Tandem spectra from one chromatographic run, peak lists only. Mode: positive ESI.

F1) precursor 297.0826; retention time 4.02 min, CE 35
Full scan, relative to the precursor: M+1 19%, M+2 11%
59.961 (I=2),
72.969 (I=1),
73.046 (I=26),
75.026 (I=2),
75.937 (I=2),
77.060 (I=2),
91.057 (I=21),
125.883 (I=2),
136.075 (I=2),
203.078 (I=2),
209.012 (I=3),
223.027 (I=3),
225.043 (I=23),
227.022 (I=6),
229.001 (I=4),
248.987 (I=2),
265.020 (I=22),
266.999 (I=72),
281.051 (I=100),
283.030 (I=67),
287.763 (I=2)

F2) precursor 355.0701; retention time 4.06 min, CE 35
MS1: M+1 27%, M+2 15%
61.010 (I=4),
73.047 (I=86),
74.046 (I=16),
74.050 (I=12),
75.026 (I=3),
84.001 (I=2),
91.057 (I=96),
92.057 (I=13),
92.061 (I=10),
103.997 (I=2),
110.071 (I=3),
136.061 (I=3),
153.079 (I=2),
222.008 (I=2),
223.075 (I=3),
235.750 (I=3),
239.049 (I=3),
259.121 (I=2),
268.000 (I=8),
268.979 (I=16),
269.979 (I=33),
285.010 (I=45),
286.010 (I=100),
303.020 (I=3),
304.021 (I=3)

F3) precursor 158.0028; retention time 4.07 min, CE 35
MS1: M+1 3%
57.070 (I=1),
60.986 (I=7),
63.002 (I=2),
67.054 (I=1),
69.070 (I=2),
70.065 (I=2),
72.044 (I=1),
78.997 (I=48),
84.044 (I=2),
84.081 (I=2),
87.044 (I=1),
88.095 (I=1),
95.049 (I=1),
95.085 (I=2),
97.007 (I=100),
98.060 (I=1),
99.012 (I=1),
106.992 (I=70),
111.968 (I=1),
112.076 (I=4),
120.023 (I=1),
125.002 (I=74),
130.008 (I=1),
140.070 (I=1),
158.003 (I=2)

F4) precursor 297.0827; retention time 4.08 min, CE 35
73.047 (I=28),
87.057 (I=3),
87.912 (I=2),
91.057 (I=20),
95.086 (I=4),
119.050 (I=3),
225.043 (I=19),
227.022 (I=4),
229.002 (I=4),
232.927 (I=3),
243.296 (I=3),
265.020 (I=18),
266.999 (I=67),
268.979 (I=4),
281.051 (I=100),
283.030 (I=74)

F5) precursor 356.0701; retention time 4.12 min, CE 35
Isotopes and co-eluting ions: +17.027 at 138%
66.021 (I=3),
73.047 (I=61),
74.046 (I=13),
74.050 (I=9),
91.057 (I=72),
92.057 (I=15),
92.061 (I=8),
136.062 (I=6),
202.040 (I=3),
212.899 (I=3),
268.978 (I=14),
269.979 (I=27),
285.010 (I=32),
286.010 (I=80),
356.071 (I=100)

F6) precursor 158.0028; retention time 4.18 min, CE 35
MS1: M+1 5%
55.054 (I=1),
56.049 (I=2),
58.065 (I=2),
60.986 (I=10),
63.002 (I=3),
67.054 (I=2),
70.065 (I=2),
72.044 (I=1),
74.060 (I=1),
78.997 (I=65),
84.044 (I=2),
86.060 (I=2),
87.092 (I=1),
95.049 (I=1),
95.086 (I=3),
97.007 (I=100),
98.060 (I=1),
102.091 (I=1),
106.992 (I=94),
111.968 (I=1),
112.076 (I=5),
113.071 (I=2),
125.002 (I=68),
140.071 (I=2),
158.003 (I=4)

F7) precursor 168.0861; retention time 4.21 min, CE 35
80.057 (I=2),
93.061 (I=1),
94.073 (I=1),
95.076 (I=3),
104.058 (I=4),
105.061 (I=21),
109.056 (I=2),
121.084 (I=15),
122.087 (I=100),
133.056 (I=2)

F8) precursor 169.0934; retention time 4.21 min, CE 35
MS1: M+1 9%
79.054 (I=2),
92.057 (I=2),
94.073 (I=3),
95.076 (I=1),
96.052 (I=1),
104.058 (I=20),
105.061 (I=5),
106.064 (I=10),
108.052 (I=1),
121.084 (I=100),
122.087 (I=19),
123.091 (I=53),
134.059 (I=1),
169.095 (I=3)

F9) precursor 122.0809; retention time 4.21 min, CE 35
53.039 (I=1),
77.039 (I=3),
78.042 (I=9),
79.018 (I=1),
79.045 (I=7),
79.054 (I=5),
81.053 (I=1),
81.070 (I=2),
88.023 (I=3),
92.058 (I=7),
93.061 (I=16),
94.073 (I=5),
95.049 (I=5),
95.077 (I=8),
96.052 (I=17),
97.056 (I=11),
104.053 (I=3),
104.058 (I=7),
105.061 (I=100),
106.048 (I=4),
106.065 (I=2),
107.051 (I=3),
107.073 (I=3),
120.072 (I=3)

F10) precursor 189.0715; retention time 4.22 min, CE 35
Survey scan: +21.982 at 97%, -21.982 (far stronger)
62.885 (I=16),
70.085 (I=13),
72.044 (I=34),
87.044 (I=16),
114.971 (I=21),
116.071 (I=16),
143.082 (I=19),
159.150 (I=14),
165.982 (I=22),
184.098 (I=16),
184.108 (I=13),
189.072 (I=100)

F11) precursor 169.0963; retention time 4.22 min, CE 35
79.054 (I=2),
92.057 (I=2),
94.073 (I=3),
95.076 (I=1),
104.058 (I=19),
105.061 (I=6),
106.064 (I=12),
121.084 (I=100),
122.087 (I=21),
123.091 (I=53),
134.058 (I=1),
169.096 (I=3)

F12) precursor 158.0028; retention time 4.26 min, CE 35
55.054 (I=1),
56.965 (I=2),
60.045 (I=1),
60.986 (I=9),
63.002 (I=2),
67.054 (I=2),
69.070 (I=2),
70.065 (I=3),
72.044 (I=1),
78.997 (I=62),
84.044 (I=1),
84.081 (I=1),
87.044 (I=2),
87.092 (I=2),
88.095 (I=1),
95.085 (I=2),
97.008 (I=100),
98.060 (I=2),
106.992 (I=89),
112.076 (I=7),
113.060 (I=2),
113.071 (I=1),
116.071 (I=1),
123.044 (I=2),
125.003 (I=72),
130.086 (I=1),
148.019 (I=2),
158.003 (I=2)

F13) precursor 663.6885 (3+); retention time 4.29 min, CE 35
171.113 (I=4),
178.287 (I=3),
187.144 (I=35),
188.148 (I=3),
199.108 (I=2),
215.140 (I=4),
240.135 (I=3),
592.312 (I=15),
592.646 (I=16),
592.981 (I=5),
663.690 (I=100),
719.405 (I=2),
724.868 (I=3),
788.916 (I=5),
789.416 (I=3),
835.440 (I=3),
839.439 (I=4),
839.936 (I=3),
887.964 (I=11),
888.464 (I=12),
888.966 (I=7),
976.505 (I=3),
1105.552 (I=5),
1106.548 (I=3),
1218.628 (I=3),
1319.678 (I=4),
1320.683 (I=3),
1448.712 (I=2)

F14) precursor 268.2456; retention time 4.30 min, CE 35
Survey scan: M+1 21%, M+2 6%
59.031 (I=28),
61.010 (I=10),
69.070 (I=5),
73.047 (I=23),
75.026 (I=30),
77.005 (I=4),
77.042 (I=32),
79.021 (I=7),
86.060 (I=3),
91.057 (I=28),
93.037 (I=35),
105.073 (I=8),
119.089 (I=7),
136.062 (I=100),
137.046 (I=4),
153.827 (I=4),
227.219 (I=10),
245.230 (I=28),
268.246 (I=8)

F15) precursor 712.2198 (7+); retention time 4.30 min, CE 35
226.120 (I=4),
658.749 (I=4),
658.949 (I=8),
659.150 (I=6),
659.350 (I=5),
664.347 (I=5),
664.549 (I=9),
664.749 (I=8),
664.949 (I=5),
697.218 (I=4),
697.360 (I=4),
709.510 (I=6),
709.653 (I=9),
709.796 (I=9),
709.940 (I=7),
710.082 (I=6),
710.226 (I=4),
712.226 (I=100),
778.393 (I=5),
812.917 (I=5),
813.085 (I=14),
813.252 (I=14),
813.418 (I=17),
813.586 (I=11),
813.753 (I=6),
830.911 (I=13),
831.410 (I=10),
831.911 (I=5)

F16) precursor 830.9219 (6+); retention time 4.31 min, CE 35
183.150 (I=2),
217.083 (I=1),
226.119 (I=4),
240.135 (I=2),
244.130 (I=2),
313.188 (I=1),
585.254 (I=1),
773.393 (I=1),
773.647 (I=1),
773.897 (I=1),
777.648 (I=1),
777.899 (I=2),
778.150 (I=2),
778.395 (I=2),
813.253 (I=1),
823.431 (I=2),
827.761 (I=2),
827.926 (I=3),
828.093 (I=2),
828.260 (I=2),
828.427 (I=1),
830.925 (I=100),
913.139 (I=1),
935.978 (I=2),
936.479 (I=2),
936.981 (I=1),
993.501 (I=1),
1005.452 (I=1)

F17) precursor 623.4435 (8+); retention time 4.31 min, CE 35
620.943 (I=23),
621.068 (I=42),
621.193 (I=31),
621.319 (I=30),
621.444 (I=27),
623.444 (I=22),
658.747 (I=8),
658.947 (I=10),
659.148 (I=13),
659.348 (I=12),
664.547 (I=10),
664.747 (I=12),
678.781 (I=15),
678.923 (I=11),
679.066 (I=10),
693.216 (I=12),
693.359 (I=12),
694.642 (I=8),
696.929 (I=17),
697.072 (I=53),
697.215 (I=100),
697.358 (I=70),
697.501 (I=51),
697.644 (I=48),
697.787 (I=14),
697.930 (I=10),
778.387 (I=10),
778.888 (I=10)

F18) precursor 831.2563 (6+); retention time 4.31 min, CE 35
178.286 (I=6),
213.087 (I=3),
217.082 (I=3),
226.119 (I=9),
240.135 (I=6),
244.130 (I=3),
313.188 (I=4),
619.305 (I=3),
773.644 (I=5),
773.894 (I=3),
777.897 (I=4),
778.149 (I=4),
778.394 (I=4),
778.648 (I=3),
813.249 (I=3),
813.417 (I=3),
823.426 (I=6),
823.932 (I=3),
827.589 (I=3),
827.755 (I=3),
827.922 (I=4),
828.095 (I=4),
828.256 (I=4),
831.257 (I=100),
935.978 (I=4),
936.478 (I=6),
956.150 (I=3),
1005.450 (I=4)

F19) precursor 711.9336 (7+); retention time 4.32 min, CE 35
226.119 (I=13),
658.748 (I=15),
658.949 (I=21),
659.149 (I=25),
664.347 (I=17),
664.548 (I=31),
664.749 (I=31),
697.218 (I=14),
697.360 (I=16),
709.508 (I=25),
709.651 (I=31),
709.794 (I=37),
709.938 (I=33),
710.080 (I=14),
711.940 (I=100),
777.899 (I=15),
778.150 (I=16),
778.394 (I=19),
812.916 (I=17),
813.085 (I=34),
813.252 (I=67),
813.418 (I=57),
813.586 (I=41),
813.754 (I=17),
830.684 (I=14),
830.912 (I=42),
831.409 (I=30),
831.912 (I=14)

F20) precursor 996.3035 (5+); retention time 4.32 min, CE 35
178.287 (I=12),
213.088 (I=6),
226.119 (I=23),
240.135 (I=11),
244.130 (I=10),
313.188 (I=10),
355.163 (I=7),
619.307 (I=6),
830.914 (I=8),
831.410 (I=5),
975.501 (I=7),
975.700 (I=9),
975.903 (I=8),
984.312 (I=6),
992.909 (I=7),
993.109 (I=10),
993.310 (I=9),
993.509 (I=17),
993.710 (I=6),
996.313 (I=100),
1005.451 (I=7),
1037.197 (I=6),
1106.910 (I=9),
1107.242 (I=9),
1152.593 (I=7),
1152.843 (I=8),
1660.811 (I=7),
1661.814 (I=9)

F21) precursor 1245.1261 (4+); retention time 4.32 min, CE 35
178.285 (I=5),
226.120 (I=17),
240.135 (I=8),
244.130 (I=9),
355.163 (I=5),
1037.202 (I=5),
1106.913 (I=9),
1107.248 (I=7),
1107.585 (I=6),
1219.625 (I=5),
1229.394 (I=8),
1229.645 (I=7),
1229.896 (I=8),
1230.145 (I=5),
1241.139 (I=11),
1241.391 (I=10),
1241.640 (I=7),
1241.891 (I=8),
1245.140 (I=100),
1514.793 (I=6),
1515.130 (I=7),
1515.466 (I=5),
1536.128 (I=6),
1536.462 (I=8),
1536.801 (I=9),
1537.133 (I=5),
1660.824 (I=10),
1661.826 (I=9)

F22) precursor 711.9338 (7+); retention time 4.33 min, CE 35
178.289 (I=20),
226.119 (I=24),
658.948 (I=26),
659.149 (I=36),
659.350 (I=33),
659.550 (I=23),
664.548 (I=22),
664.748 (I=40),
664.948 (I=34),
665.148 (I=22),
697.360 (I=25),
697.502 (I=18),
709.649 (I=21),
709.794 (I=53),
709.936 (I=32),
710.079 (I=35),
710.222 (I=35),
778.151 (I=20),
778.395 (I=17),
813.250 (I=39),
813.417 (I=100),
813.585 (I=77),
813.752 (I=45),
813.919 (I=32),
830.914 (I=29),
831.411 (I=41),
831.911 (I=29),
832.414 (I=18)

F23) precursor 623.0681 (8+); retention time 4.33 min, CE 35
619.067 (I=8),
620.818 (I=16),
620.942 (I=52),
621.069 (I=24),
621.193 (I=26),
621.318 (I=34),
621.444 (I=13),
623.068 (I=10),
658.948 (I=16),
659.148 (I=16),
664.546 (I=11),
678.493 (I=8),
678.637 (I=10),
678.780 (I=11),
679.067 (I=8),
693.071 (I=10),
693.501 (I=18),
694.785 (I=10),
696.928 (I=31),
697.072 (I=100),
697.215 (I=57),
697.358 (I=62),
697.501 (I=62),
697.644 (I=28),
697.789 (I=12),
697.930 (I=12),
778.388 (I=11),
778.887 (I=9)

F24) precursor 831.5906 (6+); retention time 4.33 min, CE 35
178.285 (I=7),
183.149 (I=6),
217.082 (I=6),
226.119 (I=14),
240.134 (I=8),
244.130 (I=8),
313.187 (I=7),
749.391 (I=7),
749.889 (I=7),
773.396 (I=5),
778.148 (I=11),
778.396 (I=13),
802.663 (I=9),
813.412 (I=10),
814.086 (I=6),
820.259 (I=7),
823.417 (I=11),
823.581 (I=10),
823.760 (I=6),
827.921 (I=13),
828.089 (I=7),
828.255 (I=12),
828.418 (I=13),
828.586 (I=6),
831.592 (I=100),
936.473 (I=7),
936.977 (I=9),
999.181 (I=6)

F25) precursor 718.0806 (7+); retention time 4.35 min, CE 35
226.119 (I=4),
650.135 (I=3),
667.151 (I=6),
667.351 (I=4),
667.555 (I=3),
669.548 (I=3),
672.551 (I=4),
672.752 (I=4),
672.952 (I=5),
673.154 (I=5),
703.076 (I=3),
713.937 (I=3),
714.362 (I=3),
715.366 (I=9),
715.508 (I=9),
715.651 (I=7),
715.793 (I=9),
715.937 (I=6),
716.081 (I=5),
718.082 (I=100),
787.907 (I=3),
819.919 (I=7),
820.088 (I=13),
820.255 (I=8),
820.421 (I=8),
820.753 (I=6),
830.906 (I=9),
831.407 (I=7)

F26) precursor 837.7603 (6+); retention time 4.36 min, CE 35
178.278 (I=8),
178.288 (I=28),
226.119 (I=6),
240.135 (I=4),
313.188 (I=3),
656.362 (I=3),
783.901 (I=3),
787.902 (I=3),
788.405 (I=3),
788.653 (I=5),
819.925 (I=3),
820.255 (I=4),
822.911 (I=3),
825.927 (I=3),
830.576 (I=3),
830.906 (I=6),
831.920 (I=4),
832.591 (I=8),
832.756 (I=8),
833.095 (I=4),
834.587 (I=4),
834.924 (I=8),
835.092 (I=11),
835.258 (I=3),
837.761 (I=100),
935.970 (I=4),
936.478 (I=4),
1354.137 (I=3)

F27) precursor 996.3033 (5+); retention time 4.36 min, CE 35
226.119 (I=11),
240.135 (I=4),
244.130 (I=6),
313.187 (I=3),
355.162 (I=3),
619.309 (I=4),
748.349 (I=3),
876.405 (I=3),
908.478 (I=3),
936.475 (I=3),
938.288 (I=4),
975.693 (I=5),
984.311 (I=3),
992.723 (I=3),
992.911 (I=3),
993.110 (I=6),
993.308 (I=6),
993.497 (I=4),
996.308 (I=100),
1005.453 (I=3),
1106.909 (I=5),
1107.240 (I=3),
1107.580 (I=3),
1136.350 (I=3),
1152.333 (I=3),
1369.696 (I=3),
1660.813 (I=4),
1661.798 (I=4)

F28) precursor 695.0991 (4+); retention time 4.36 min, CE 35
173.129 (I=3),
178.287 (I=3),
199.181 (I=12),
253.094 (I=3),
368.121 (I=4),
621.347 (I=3),
621.847 (I=2),
628.259 (I=2),
658.334 (I=3),
658.837 (I=3),
670.882 (I=3),
671.379 (I=2),
690.848 (I=3),
691.099 (I=3),
695.100 (I=100),
698.655 (I=2),
808.710 (I=3),
851.072 (I=2),
851.407 (I=4),
851.741 (I=3),
887.424 (I=4),
888.428 (I=2),
958.495 (I=3),
986.491 (I=3),
1015.515 (I=2),
1081.455 (I=2),
1082.479 (I=2),
1324.537 (I=2)

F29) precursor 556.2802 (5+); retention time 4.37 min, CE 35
178.284 (I=11),
199.181 (I=24),
508.264 (I=13),
552.880 (I=13),
553.079 (I=17),
553.278 (I=11),
556.282 (I=77),
589.249 (I=11),
621.349 (I=75),
621.850 (I=43),
622.351 (I=14),
630.317 (I=15),
638.809 (I=12),
639.060 (I=12),
658.336 (I=11),
658.589 (I=12),
658.838 (I=14),
662.776 (I=100),
663.278 (I=65),
663.778 (I=30),
667.081 (I=17),
670.883 (I=89),
671.385 (I=60),
671.886 (I=23),
719.319 (I=21),
719.820 (I=18),
887.425 (I=14),
1015.520 (I=11)

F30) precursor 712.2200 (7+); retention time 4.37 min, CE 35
226.119 (I=4),
638.726 (I=4),
658.747 (I=6),
658.947 (I=9),
659.149 (I=5),
659.348 (I=4),
664.346 (I=7),
664.546 (I=8),
664.747 (I=9),
664.948 (I=7),
665.147 (I=4),
709.505 (I=7),
709.649 (I=8),
709.792 (I=12),
709.934 (I=8),
710.079 (I=8),
712.221 (I=100),
777.897 (I=6),
778.390 (I=5),
813.082 (I=13),
813.250 (I=13),
813.416 (I=16),
813.585 (I=10),
813.751 (I=7),
830.431 (I=4),
830.910 (I=12),
831.409 (I=12),
831.908 (I=5)

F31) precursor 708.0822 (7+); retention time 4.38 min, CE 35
178.286 (I=11),
226.119 (I=12),
244.130 (I=8),
569.259 (I=14),
592.313 (I=8),
706.084 (I=9),
706.227 (I=8),
708.089 (I=100),
773.316 (I=9),
774.020 (I=14),
774.221 (I=12),
774.422 (I=10),
788.228 (I=22),
788.427 (I=27),
788.629 (I=17),
788.829 (I=10),
789.311 (I=8),
810.845 (I=13),
811.046 (I=12),
811.246 (I=10),
848.454 (I=8),
887.966 (I=35),
888.467 (I=32),
888.969 (I=18),
902.359 (I=21),
903.362 (I=8),
967.271 (I=8),
1105.551 (I=9)

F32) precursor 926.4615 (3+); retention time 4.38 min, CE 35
199.181 (I=13),
253.093 (I=3),
368.121 (I=5),
508.264 (I=3),
557.797 (I=2),
628.259 (I=7),
670.879 (I=3),
765.028 (I=3),
765.319 (I=5),
920.788 (I=4),
926.462 (I=100),
980.408 (I=2),
1081.453 (I=3),
1081.993 (I=3),
1082.482 (I=4),
1161.535 (I=3),
1162.534 (I=3),
1203.563 (I=4),
1204.049 (I=3),
1212.056 (I=6),
1212.560 (I=6),
1213.064 (I=4),
1276.111 (I=4),
1276.607 (I=6),
1277.112 (I=3),
1324.541 (I=4),
1325.546 (I=3),
1437.630 (I=3)

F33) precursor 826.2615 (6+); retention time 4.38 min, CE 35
178.279 (I=2),
178.290 (I=2),
226.119 (I=2),
244.130 (I=2),
823.266 (I=2),
823.431 (I=2),
823.596 (I=1),
823.765 (I=1),
826.266 (I=100),
887.967 (I=5),
888.469 (I=6),
888.969 (I=3),
902.360 (I=3),
903.363 (I=1),
919.881 (I=2),
920.085 (I=2),
920.282 (I=2),
967.273 (I=2),
967.527 (I=2),
967.777 (I=2),
984.784 (I=1),
985.034 (I=3),
985.285 (I=3),
985.536 (I=2),
1013.305 (I=1),
1013.557 (I=2),
1013.810 (I=1),
1105.554 (I=1)

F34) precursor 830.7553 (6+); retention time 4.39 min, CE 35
178.287 (I=4),
183.150 (I=1),
226.119 (I=3),
240.135 (I=2),
244.129 (I=1),
769.380 (I=1),
773.390 (I=2),
773.644 (I=1),
777.896 (I=3),
778.146 (I=1),
778.395 (I=1),
802.411 (I=1),
813.246 (I=1),
821.075 (I=1),
821.247 (I=2),
821.420 (I=1),
823.429 (I=2),
823.677 (I=1),
827.750 (I=2),
827.925 (I=2),
828.088 (I=2),
828.253 (I=1),
828.423 (I=2),
830.758 (I=100),
935.974 (I=2),
936.483 (I=1),
956.486 (I=1),
993.493 (I=1)

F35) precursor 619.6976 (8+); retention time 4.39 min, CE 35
617.573 (I=8),
617.698 (I=11),
618.073 (I=11),
619.698 (I=20),
675.871 (I=19),
676.038 (I=8),
676.208 (I=14),
676.371 (I=9),
689.646 (I=12),
691.933 (I=18),
692.076 (I=58),
692.219 (I=100),
692.362 (I=79),
692.506 (I=58),
692.648 (I=51),
692.792 (I=16),
706.716 (I=9),
706.880 (I=20),
707.048 (I=18),
707.216 (I=12),
707.550 (I=8),
766.901 (I=14),
774.019 (I=11),
774.218 (I=8),
788.227 (I=10),
788.427 (I=9),
788.629 (I=8),
887.964 (I=9)

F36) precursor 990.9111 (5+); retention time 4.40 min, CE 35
226.120 (I=16),
244.131 (I=9),
719.412 (I=4),
887.969 (I=5),
888.475 (I=5),
947.896 (I=4),
976.510 (I=5),
978.523 (I=6),
978.721 (I=6),
978.921 (I=5),
979.130 (I=4),
982.514 (I=6),
987.516 (I=6),
987.718 (I=7),
987.919 (I=4),
988.118 (I=6),
988.318 (I=8),
990.922 (I=100),
1105.562 (I=6),
1133.608 (I=6),
1133.854 (I=4),
1149.356 (I=4),
1149.606 (I=7),
1149.857 (I=8),
1150.108 (I=7),
1150.359 (I=7),
1319.696 (I=5),
1774.940 (I=5)

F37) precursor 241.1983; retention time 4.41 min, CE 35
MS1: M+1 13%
59.031 (I=3),
67.925 (I=2),
75.026 (I=76),
77.042 (I=3),
78.913 (I=2),
81.070 (I=5),
93.037 (I=100),
110.059 (I=2),
115.057 (I=6),
141.958 (I=3),
142.181 (I=3),
197.833 (I=2),
199.997 (I=3),
213.167 (I=8),
241.199 (I=49)

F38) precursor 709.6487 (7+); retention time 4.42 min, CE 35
213.087 (I=13),
226.119 (I=23),
240.135 (I=16),
585.253 (I=13),
655.548 (I=12),
655.749 (I=16),
655.949 (I=17),
656.150 (I=11),
656.356 (I=11),
661.147 (I=13),
661.348 (I=24),
661.548 (I=29),
661.749 (I=17),
707.223 (I=22),
707.365 (I=19),
707.509 (I=29),
707.651 (I=20),
707.795 (I=18),
709.654 (I=100),
810.250 (I=18),
810.417 (I=35),
810.584 (I=42),
810.751 (I=52),
810.918 (I=32),
811.085 (I=22),
830.907 (I=29),
831.408 (I=29),
831.909 (I=12)

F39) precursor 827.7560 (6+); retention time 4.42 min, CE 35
183.150 (I=23),
185.093 (I=17),
187.072 (I=11),
209.093 (I=16),
213.088 (I=43),
216.135 (I=16),
217.083 (I=13),
226.119 (I=63),
240.099 (I=11),
240.135 (I=44),
244.130 (I=25),
258.109 (I=13),
313.188 (I=21),
344.129 (I=25),
355.162 (I=12),
415.166 (I=16),
424.221 (I=12),
442.231 (I=12),
544.209 (I=25),
585.254 (I=12),
773.900 (I=15),
774.149 (I=13),
825.426 (I=12),
827.760 (I=100),
830.907 (I=22),
831.406 (I=25),
935.977 (I=12),
936.480 (I=13)

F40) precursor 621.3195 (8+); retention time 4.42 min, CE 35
213.088 (I=26),
217.082 (I=25),
226.119 (I=47),
240.135 (I=34),
585.253 (I=55),
618.944 (I=33),
619.069 (I=30),
619.195 (I=39),
619.319 (I=59),
621.320 (I=30),
635.326 (I=31),
635.527 (I=30),
655.548 (I=48),
655.749 (I=100),
655.949 (I=73),
656.150 (I=50),
656.355 (I=50),
661.347 (I=27),
661.548 (I=26),
694.787 (I=71),
694.930 (I=79),
695.074 (I=73),
695.217 (I=92),
716.293 (I=27),
773.899 (I=40),
774.150 (I=29),
778.385 (I=38),
778.888 (I=32)

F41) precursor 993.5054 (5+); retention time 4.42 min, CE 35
213.088 (I=2),
226.120 (I=3),
240.135 (I=1),
244.130 (I=2),
313.189 (I=1),
355.163 (I=1),
544.211 (I=1),
830.913 (I=1),
831.417 (I=1),
972.309 (I=1),
972.508 (I=1),
972.709 (I=1),
989.915 (I=2),
990.115 (I=2),
990.310 (I=2),
990.518 (I=2),
993.516 (I=100),
1005.457 (I=2),
1031.537 (I=1),
1101.585 (I=1),
1101.917 (I=1),
1148.350 (I=2),
1148.601 (I=2),
1148.849 (I=1),
1149.104 (I=1),
1465.790 (I=1),
1660.821 (I=2),
1661.822 (I=1)

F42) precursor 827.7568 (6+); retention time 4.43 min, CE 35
226.120 (I=57),
769.397 (I=39),
773.901 (I=74),
774.151 (I=50),
810.423 (I=70),
810.589 (I=42),
810.756 (I=47),
810.924 (I=77),
818.429 (I=45),
820.435 (I=42),
820.596 (I=43),
820.762 (I=53),
820.931 (I=55),
822.926 (I=38),
824.935 (I=52),
825.102 (I=82),
825.267 (I=69),
825.436 (I=96),
825.602 (I=84),
825.769 (I=67),
825.937 (I=47),
830.903 (I=100),
831.404 (I=85),
831.908 (I=43),
935.978 (I=55),
936.480 (I=58),
993.511 (I=65),
1005.453 (I=42)

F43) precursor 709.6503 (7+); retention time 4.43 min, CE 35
183.150 (I=32),
213.088 (I=50),
217.083 (I=35),
226.120 (I=85),
240.136 (I=63),
244.131 (I=40),
585.255 (I=43),
655.551 (I=41),
655.751 (I=73),
655.952 (I=64),
656.152 (I=39),
656.361 (I=32),
661.350 (I=43),
661.550 (I=33),
707.369 (I=41),
707.512 (I=38),
707.654 (I=31),
709.658 (I=100),
773.901 (I=44),
774.152 (I=36),
810.420 (I=58),
810.587 (I=66),
810.754 (I=64),
810.921 (I=50),
826.435 (I=33),
826.686 (I=30),
830.910 (I=77),
831.411 (I=66)

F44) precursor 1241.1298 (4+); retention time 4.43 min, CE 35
213.088 (I=18),
226.119 (I=41),
240.135 (I=16),
244.130 (I=21),
344.129 (I=12),
1101.575 (I=15),
1101.910 (I=16),
1236.882 (I=12),
1237.138 (I=29),
1237.388 (I=24),
1237.637 (I=27),
1237.885 (I=23),
1238.137 (I=19),
1241.141 (I=100),
1465.779 (I=16),
1466.278 (I=15),
1530.787 (I=22),
1531.120 (I=34),
1531.456 (I=39),
1531.790 (I=25),
1532.123 (I=15),
1660.806 (I=18),
1661.808 (I=17)

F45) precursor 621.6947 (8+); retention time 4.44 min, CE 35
178.286 (I=100),
183.150 (I=21),
187.073 (I=11),
199.071 (I=13),
208.108 (I=11),
213.088 (I=21),
215.139 (I=18),
216.134 (I=15),
217.082 (I=16),
226.119 (I=37),
240.098 (I=13),
240.135 (I=33),
241.082 (I=12),
244.129 (I=23),
313.187 (I=21),
337.150 (I=13),
344.127 (I=16),
355.163 (I=11),
424.218 (I=17),
442.232 (I=21),
514.263 (I=17),
585.253 (I=39),
655.750 (I=18),
656.151 (I=12),
716.295 (I=13),
862.460 (I=11),
1042.517 (I=12),
1080.595 (I=12)

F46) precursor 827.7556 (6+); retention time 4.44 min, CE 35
178.287 (I=100),
774.146 (I=20),
774.398 (I=14),
810.751 (I=19),
818.918 (I=18),
820.757 (I=26),
825.258 (I=53),
825.420 (I=25),
825.766 (I=16),
829.261 (I=20),
831.406 (I=20),
936.473 (I=15)

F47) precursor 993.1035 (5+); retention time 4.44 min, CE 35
178.284 (I=26),
185.092 (I=27),
187.072 (I=13),
198.124 (I=17),
201.087 (I=15),
209.092 (I=26),
213.087 (I=60),
216.134 (I=31),
226.119 (I=100),
230.114 (I=13),
240.098 (I=21),
240.135 (I=52),
244.129 (I=45),
258.108 (I=12),
295.140 (I=13),
313.188 (I=29),
319.141 (I=12),
344.129 (I=41),
360.233 (I=14),
368.193 (I=13),
415.166 (I=25),
442.231 (I=24),
459.256 (I=12),
514.260 (I=16),
544.209 (I=29),
657.293 (I=20),
993.103 (I=36),
1176.530 (I=13)

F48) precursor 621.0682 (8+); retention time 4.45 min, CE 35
178.284 (I=16),
213.087 (I=6),
226.120 (I=6),
240.135 (I=6),
603.315 (I=6),
608.314 (I=7),
618.943 (I=41),
619.068 (I=45),
619.194 (I=28),
619.318 (I=16),
619.445 (I=12),
619.568 (I=7),
661.547 (I=6),
676.209 (I=6),
676.351 (I=9),
676.495 (I=18),
676.782 (I=6),
676.925 (I=5),
682.026 (I=7),
690.931 (I=9),
691.359 (I=6),
692.641 (I=7),
694.787 (I=40),
694.930 (I=100),
695.073 (I=27),
695.217 (I=27),
695.358 (I=21),
695.501 (I=5)

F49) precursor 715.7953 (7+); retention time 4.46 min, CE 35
217.082 (I=3),
226.119 (I=6),
663.753 (I=4),
663.953 (I=5),
664.154 (I=5),
669.351 (I=5),
669.552 (I=4),
669.754 (I=6),
669.953 (I=4),
700.648 (I=3),
701.078 (I=3),
712.937 (I=5),
713.081 (I=9),
713.222 (I=7),
713.365 (I=7),
713.511 (I=9),
713.655 (I=5),
713.795 (I=4),
715.797 (I=100),
784.405 (I=4),
817.084 (I=6),
817.253 (I=8),
817.421 (I=12),
817.588 (I=9),
817.755 (I=9),
817.920 (I=4),
830.907 (I=9),
831.408 (I=9)

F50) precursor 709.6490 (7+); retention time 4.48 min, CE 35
226.119 (I=25),
655.550 (I=26),
655.751 (I=36),
655.951 (I=51),
656.151 (I=26),
656.357 (I=20),
661.148 (I=23),
661.349 (I=29),
661.550 (I=36),
661.750 (I=21),
707.223 (I=28),
707.366 (I=39),
707.510 (I=37),
707.652 (I=23),
709.653 (I=100),
773.649 (I=19),
773.899 (I=21),
774.151 (I=22),
810.420 (I=35),
810.586 (I=49),
810.753 (I=63),
810.920 (I=46),
811.088 (I=25),
821.908 (I=18),
826.435 (I=22),
830.909 (I=55),
831.412 (I=42),
831.910 (I=19)

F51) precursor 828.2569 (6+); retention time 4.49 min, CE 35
178.280 (I=2),
178.292 (I=1),
213.087 (I=2),
226.119 (I=3),
240.135 (I=2),
244.129 (I=2),
769.395 (I=1),
773.899 (I=2),
774.149 (I=2),
774.400 (I=1),
810.919 (I=2),
818.420 (I=1),
822.907 (I=1),
825.090 (I=4),
825.256 (I=3),
825.426 (I=2),
825.590 (I=2),
826.434 (I=2),
826.687 (I=2),
828.259 (I=100),
830.907 (I=3),
831.411 (I=3),
831.910 (I=2),
916.376 (I=1),
935.977 (I=2),
936.479 (I=2),
993.510 (I=1),
1005.449 (I=1)

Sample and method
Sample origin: Homo sapiens
MS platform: Thermo Orbitrap Fusion Lumos Tribrid
Study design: Pre-infusion CD19 CAR-T cell products from leukemia patients were profiled by untargeted metabolomics. The design compares products from patients with long-term versus short-term clinical response.
Material: pre-infusion CD19 CAR-T cells
Method: reversed-phase positive mode
Clinical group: leukemia
Run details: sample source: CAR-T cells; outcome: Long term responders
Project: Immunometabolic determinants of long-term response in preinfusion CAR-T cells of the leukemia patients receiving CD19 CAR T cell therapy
